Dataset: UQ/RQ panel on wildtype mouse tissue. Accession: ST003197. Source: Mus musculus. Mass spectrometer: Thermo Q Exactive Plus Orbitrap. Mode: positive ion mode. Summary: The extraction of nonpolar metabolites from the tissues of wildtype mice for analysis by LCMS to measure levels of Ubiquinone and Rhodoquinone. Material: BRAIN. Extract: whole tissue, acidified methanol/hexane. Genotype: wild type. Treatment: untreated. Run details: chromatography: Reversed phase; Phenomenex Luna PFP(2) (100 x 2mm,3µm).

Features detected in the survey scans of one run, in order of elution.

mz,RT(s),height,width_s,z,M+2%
787.601,485,1.7e4,10,-,-
926.743,485,1.5e4,1,-,-
912.736,485,3.5e4,32,1,-
928.190,485,2.0e4,11,-,-
690.526,486,1.7e4,20,-,-
617.468,486,1.5e4,5,-,-
889.668,486,1.8e4,6,-,-
899.750,486,1.7e4,4,-,-
927.722,486,1.5e4,6,-,-
929.189,486,2.1e4,9,-,-
786.609,486,1.7e4,2,-,-
866.683,486,1.7e4,1,-,-
940.735,486,1.4e4,8,-,-
910.260,486,5.6e4,13,-,-
753.518,486,2.0e4,3,-,-
934.604,486,2.0e4,9,-,-
886.698,486,1.8e4,2,-,-
659.516,486,1.5e4,11,-,-
925.757,486,2.9e4,6,-,-
639.605,486,1.6e4,3,-,-
950.283,487,1.9e4,11,-,-
911.260,487,2.3e4,13,-,-
905.658,487,2.0e4,1,-,-
786.597,487,2.0e4,2,-,-
704.518,487,1.9e4,68,-,-
633.640,487,1.6e4,34,-,-
638.603,487,3.3e4,2,-,-
879.615,487,2.4e4,15,-,-
915.687,487,2.3e4,3,-,-
927.188,487,2.3e4,10,-,-
677.479,487,1.9e4,4,-,-
753.516,487,1.7e4,12,-,-
677.491,487,1.5e4,1,-,-
811.561,487,1.5e4,10,-,-
941.700,488,2.5e4,2,-,-
948.283,488,2.2e4,12,1,-
710.512,488,1.9e4,9,-,-
751.528,488,2.2e4,10,-,-
629.503,488,1.8e4,10,-,-
625.399,488,3.0e4,37,-,-
605.419,488,2.2e4,108,-,-
906.847,488,2.0e4,2,-,-
880.624,488,1.9e4,3,-,-
677.478,488,1.8e4,2,-,-
942.711,488,1.5e4,7,-,-
777.585,488,1.5e4,5,-,-
767.529,488,1.7e4,10,-,-
951.778,488,1.6e4,1,1,-
601.478,489,1.5e4,2,-,-
934.880,489,2.0e4,15,-,-
647.465,489,1.6e4,6,-,-
673.535,489,1.4e4,3,-,-
788.893,489,1.5e4,3,-,-
939.727,489,2.6e4,13,-,-
863.620,489,1.9e4,2,-,-
690.522,489,1.7e4,5,-,-
656.525,489,1.5e4,30,-,-
727.463,489,1.8e4,5,-,-
899.748,489,1.7e4,2,-,-
638.601,490,3.0e4,1,-,-
762.560,490,1.8e4,75,-,-
934.887,490,1.8e4,1,-,-
682.487,490,1.8e4,43,-,-
881.629,490,1.5e4,1,-,-
727.465,490,1.7e4,4,-,-
871.726,491,3.0e4,39,-,-
645.509,491,1.8e4,11,-,-
880.640,491,1.5e4,1,-,-
969.742,491,1.6e4,2,-,-
857.664,491,1.6e4,4,-,-
915.700,491,2.1e4,1,-,-
909.670,491,5.2e4,3,-,-
883.675,491,3.9e4,40,-,-
881.641,491,2.3e4,2,-,-
927.730,491,2.1e4,1,-,-
889.664,491,1.8e4,1,-,-
905.653,491,1.6e4,4,1,-
659.508,491,1.6e4,5,-,-
887.707,491,1.5e4,8,-,-
811.710,491,1.4e4,2,-,-
866.684,491,1.7e4,2,-,-
601.472,491,1.6e4,3,-,-
649.456,491,1.5e4,2,-,-
760.576,492,2.1e4,1,-,-
693.474,492,1.5e4,2,-,-
934.876,492,2.0e4,4,-,-
689.531,492,1.6e4,4,-,-
673.539,492,1.7e4,1,-,-
906.872,492,2.2e4,7,-,-
880.626,493,1.5e4,2,-,-
834.683,493,1.5e4,3,-,-
926.773,493,3.7e4,10,-,-
927.759,493,2.0e4,5,-,-
866.673,493,1.6e4,2,-,-
904.854,493,1.9e4,8,-,-
841.689,493,1.5e4,3,-,-
693.478,493,1.6e4,3,-,-
682.485,493,1.5e4,3,-,-
796.545,494,1.5e4,7,-,-
677.486,494,1.7e4,6,-,-
788.624,494,1.9e4,10,-,-
872.746,494,1.6e4,12,-,-
733.553,494,1.5e4,1,-,-
881.644,494,2.4e4,4,-,-
811.689,494,1.5e4,24,-,-
649.438,494,2.0e4,2,-,-
726.456,494,1.9e4,30,-,-
727.457,494,1.8e4,5,-,-
934.602,494,1.7e4,7,-,-
916.687,494,1.7e4,4,-,-
863.640,494,1.5e4,2,-,-
866.686,494,1.5e4,2,-,-
909.798,494,2.3e4,3,-,-
748.553,494,1.8e4,10,-,-
905.659,495,1.8e4,3,-,-
689.533,495,1.5e4,1,-,-
944.714,495,1.5e4,2,-,-
925.768,495,5.2e4,13,-,-
796.525,495,1.6e4,1,-,-
935.729,495,3.4e4,5,-,-
912.734,495,3.1e4,6,-,-
913.730,495,3.1e4,17,-,-
915.693,495,2.5e4,9,-,-
934.876,495,2.1e4,6,-,-
927.760,495,2.0e4,2,-,-
673.536,495,1.5e4,2,-,-
967.726,495,1.5e4,6,-,-
785.573,495,1.4e4,1,-,-
776.578,495,1.4e4,14,-,-
906.846,495,2.1e4,1,-,-
605.531,495,1.9e4,30,-,-
731.490,496,2.1e4,4,-,-
702.536,496,2.0e4,17,-,-
760.589,496,1.6e4,2,-,-
899.762,497,2.3e4,2,-,-
748.547,497,1.5e4,2,-,-
927.745,497,1.6e4,1,-,-
682.478,497,1.5e4,2,-,-
880.623,497,1.7e4,2,-,-
841.678,497,1.5e4,4,-,-
881.645,497,2.3e4,2,-,-
969.733,497,1.5e4,15,-,-
605.427,497,1.5e4,2,-,-
767.526,498,1.7e4,4,-,-
905.643,498,1.9e4,1,-,-
774.585,498,1.6e4,12,-,-
751.518,498,1.5e4,2,-,-
677.485,498,2.2e4,4,-,-
945.727,498,1.8e4,8,-,-
835.565,498,1.7e4,1,-,-
639.410,498,1.6e4,24,-,-
619.439,498,1.5e4,3,-,-
633.457,498,1.5e4,22,-,-
601.473,498,1.9e4,6,-,-
878.838,498,1.9e4,2,-,-
767.535,498,1.7e4,2,-,-
705.512,498,1.4e4,17,-,-
679.483,499,3.7e4,240,-,-
912.733,499,3.2e4,10,-,-
883.651,499,2.8e4,5,-,-
614.488,499,2.7e4,26,-,-
908.687,499,2.6e4,15,-,-
939.734,499,2.5e4,3,1,-
931.683,499,2.0e4,3,1,-
884.667,499,1.8e4,5,-,-
866.676,499,1.7e4,11,-,-
849.660,499,1.7e4,2,-,-
934.701,499,1.6e4,2,-,-
631.546,499,2.5e4,6,1,-
693.478,499,1.4e4,3,-,-
617.470,499,1.7e4,12,-,-
760.583,499,2.1e4,30,-,-
753.507,499,1.5e4,4,-,-
673.536,499,1.5e4,2,-,-
834.677,499,1.7e4,8,-,-
731.487,499,2.0e4,5,-,-
690.526,499,1.8e4,7,-,-
796.528,499,1.6e4,3,-,-
767.520,499,1.5e4,1,-,-
638.617,499,3.4e4,69,-,-
944.723,499,1.8e4,14,-,-
751.528,500,1.9e4,6,-,-
639.605,500,1.7e4,2,-,-
645.503,500,1.7e4,3,-,-
710.518,500,1.5e4,1,-,-
935.733,500,3.5e4,4,-,-
645.510,500,1.7e4,7,-,-
900.757,500,1.9e4,1,-,-
931.674,500,1.6e4,2,-,-
744.583,500,1.5e4,6,-,-
647.472,500,1.6e4,2,-,-
936.720,500,2.5e4,13,-,-
649.445,500,2.1e4,8,-,-
788.622,500,2.0e4,21,-,-
729.410,500,1.9e4,18,-,-
841.680,500,1.7e4,5,-,-
629.502,500,1.7e4,41,-,-
673.538,500,1.5e4,2,-,-
900.764,501,2.3e4,4,-,-
686.534,501,2.2e4,2,-,-
